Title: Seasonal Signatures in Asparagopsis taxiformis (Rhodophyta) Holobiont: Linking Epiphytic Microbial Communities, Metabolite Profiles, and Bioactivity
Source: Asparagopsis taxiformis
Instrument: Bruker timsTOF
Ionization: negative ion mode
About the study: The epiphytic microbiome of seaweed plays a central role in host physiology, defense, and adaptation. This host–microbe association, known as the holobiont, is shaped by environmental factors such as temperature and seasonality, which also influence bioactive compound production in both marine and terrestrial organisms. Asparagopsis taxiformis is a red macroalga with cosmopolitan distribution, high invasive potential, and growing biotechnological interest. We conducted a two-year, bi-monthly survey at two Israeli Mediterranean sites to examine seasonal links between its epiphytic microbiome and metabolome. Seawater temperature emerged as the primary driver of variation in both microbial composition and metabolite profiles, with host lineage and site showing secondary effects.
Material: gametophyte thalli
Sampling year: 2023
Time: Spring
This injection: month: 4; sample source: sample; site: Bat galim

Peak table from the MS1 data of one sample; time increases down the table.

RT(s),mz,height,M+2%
713,408.830,1.4e3,-
715,120.949,2.2e3,-
716,498.821,1.6e3,-
717,116.973,2.1e3,-
720,145.971,2.0e3,-
720,556.799,1.8e3,-
721,540.821,2.3e3,-
724,608.794,1.2e3,-
725,734.737,1.8e3,-
725,690.761,1.7e3,-
726,613.801,1.4e3,-
726,453.853,1.2e3,-
727,679.773,2.1e3,-
727,646.787,1.8e3,-
727,758.754,1.5e3,-
727,573.808,1.4e3,-
727,864.718,1.4e3,-
727,743.744,1.3e3,-
728,114.935,2.3e3,-
728,474.849,1.8e3,-
728,791.742,1.7e3,-
728,596.786,1.6e3,-
730,482.872,2.3e3,-
730,428.855,2.1e3,-
730,641.780,2.0e3,-
730,732.755,1.8e3,-
730,648.770,1.8e3,-
730,478.832,1.6e3,-
730,852.718,1.6e3,-
730,779.733,1.5e3,-
730,322.891,1.5e3,-
730,414.865,1.5e3,-
730,526.831,1.5e3,-
730,832.715,1.3e3,-
730,340.901,1.2e3,-
730,740.743,1.1e3,-
731,694.764,1.7e3,-
731,760.748,1.1e3,-
732,562.801,2.3e3,-
732,652.790,2.2e3,-
732,626.791,2.0e3,-
732,368.385,1.9e3,-
732,376.890,1.6e3,-
732,768.738,1.6e3,-
732,613.302,1.5e3,-
732,630.784,1.3e3,-
732,785.737,1.3e3,-
732,437.860,1.2e3,-
733,470.842,2.3e3,-
733,401.371,2.0e3,-
733,588.798,1.6e3,-
733,116.960,1.5e3,-
734,662.771,1.9e3,-
734,654.787,1.6e3,-
734,670.760,1.6e3,-
734,520.827,1.5e3,-
735,746.748,2.3e3,-
735,160.950,2.3e3,-
735,166.958,2.0e3,-
735,637.779,1.4e3,-
736,567.804,1.9e3,-
736,351.892,1.7e3,-
736,534.817,1.6e3,-
736,184.968,1.5e3,-
736,378.886,1.3e3,-
737,425.849,1.9e3,-
737,178.963,1.7e3,-
737,576.807,1.7e3,-
738,381.874,2.1e3,-
738,629.789,1.9e3,-
738,142.997,1.8e3,-
738,682.772,1.5e3,-
738,244.876,1.4e3,-
739,272.884,2.1e3,-
739,348.889,1.8e3,-
739,397.861,1.7e3,-
739,303.909,1.4e3,-
740,204.971,2.0e3,-
740,331.895,1.8e3,-
740,335.901,1.7e3,-
740,668.771,1.4e3,-
740,295.908,1.4e3,-
741,609.791,1.9e3,-
741,396.863,1.7e3,-
741,402.870,1.5e3,-
741,376.868,1.5e3,-
742,556.803,2.2e3,-
742,503.825,1.2e3,-
743,449.845,1.5e3,-
743,312.292,1.4e3,-
744,523.823,1.6e3,-
745,450.838,2.0e3,-
746,564.794,1.8e3,-
746,393.859,1.3e3,-
746,606.782,1.2e3,-
747,638.772,1.5e3,-
747,478.827,1.1e3,-
748,344.879,2.2e3,-
749,311.894,1.5e3,-
750,195.906,2.0e3,-
752,291.897,1.7e3,-
752,476.839,1.5e3,-
753,264.909,2.3e3,-
753,330.880,1.8e3,-
753,176.896,1.6e3,-
753,392.859,1.4e3,-
754,372.864,1.2e3,-
755,436.843,2.2e3,-
755,446.841,1.6e3,-
756,246.931,1.4e3,-
760,304.902,1.3e3,-
765,255.234,1.3e3,-
766,426.840,1.3e3,-
770,452.815,1.2e3,-
777,260.893,1.2e3,-
780,154.948,1.7e3,-
789,195.906,1.6e3,-
800,414.850,1.4e3,-
801,255.234,1.5e3,-
803,201.026,2.3e3,-
803,370.874,1.5e3,-
804,154.948,1.6e3,-
807,330.877,1.4e3,-
808,308.886,1.5e3,-
809,436.841,1.3e3,-
810,361.869,1.4e3,-
812,204.971,1.9e3,-
812,142.997,1.3e3,-
812,264.926,1.1e3,-
813,367.883,2.0e3,-
813,381.869,1.3e3,-
815,417.858,2.2e3,-
815,156.944,2.1e3,-
816,246.931,1.9e3,-
816,397.861,1.9e3,-
816,310.936,1.7e3,-
817,291.897,2.3e3,-
817,450.841,1.9e3,-
817,262.908,1.6e3,-
817,255.234,1.5e3,-
817,458.829,1.3e3,-
817,416.901,1.3e3,-
818,347.887,1.8e3,-
819,311.893,1.9e3,-
819,612.797,1.8e3,-
820,376.908,2.2e3,-
822,522.808,1.4e3,-
823,472.990,1.5e3,-
824,512.982,1.7e3,-
824,341.045,1.4e3,-
825,461.116,2.1e3,-
828,184.968,1.4e3,-
829,456.836,2.2e3,-
830,118.952,1.9e3,-
830,306.898,1.6e3,-
830,397.861,1.5e3,-
830,450.825,1.3e3,-
831,116.951,1.4e3,-
833,546.827,1.4e3,-
834,410.827,1.3e3,-
836,244.876,2.0e3,-
836,138.911,1.4e3,-
837,328.170,2.2e3,-
838,392.857,1.8e3,-
840,171.139,2.3e3,-
841,166.958,2.3e3,-
843,114.934,1.7e3,-
845,271.229,2.0e3,-
846,319.232,1.3e3,-
856,443.142,1.7e3,-
858,937.409,1.1e3,-
860,172.844,1.8e3,-
860,343.268,1.4e3,-
860,475.388,1.3e3,-
861,116.963,1.6e3,-
862,469.240,1.7e3,-
862,367.165,1.6e3,-
862,221.068,1.6e3,-
863,534.355,1.4e3,-
864,184.864,2.2e3,-
864,375.294,2.2e3,-
864,641.574,2.0e3,-
864,156.955,1.7e3,-
864,134.895,1.3e3,-
865,453.272,2.3e3,-
865,700.326,1.7e3,-
865,307.196,1.6e3,-
866,419.152,2.1e3,-
867,512.362,1.5e3,-
867,449.295,1.4e3,-
867,678.553,1.4e3,-
868,740.642,1.6e3,-
868,617.483,1.5e3,-
868,702.600,1.4e3,-
868,327.180,1.3e3,-
869,240.080,1.3e3,-
871,835.559,2.2e3,-
871,719.320,1.9e3,-
871,468.290,1.8e3,-
871,465.225,1.7e3,-
871,446.243,1.4e3,-
872,701.596,1.8e3,-
872,489.270,1.4e3,-
872,299.045,1.1e3,-
873,719.605,1.1e3,-
874,261.061,1.7e3,-
874,704.301,1.2e3,-
875,679.549,1.2e3,-
882,134.895,1.4e3,-
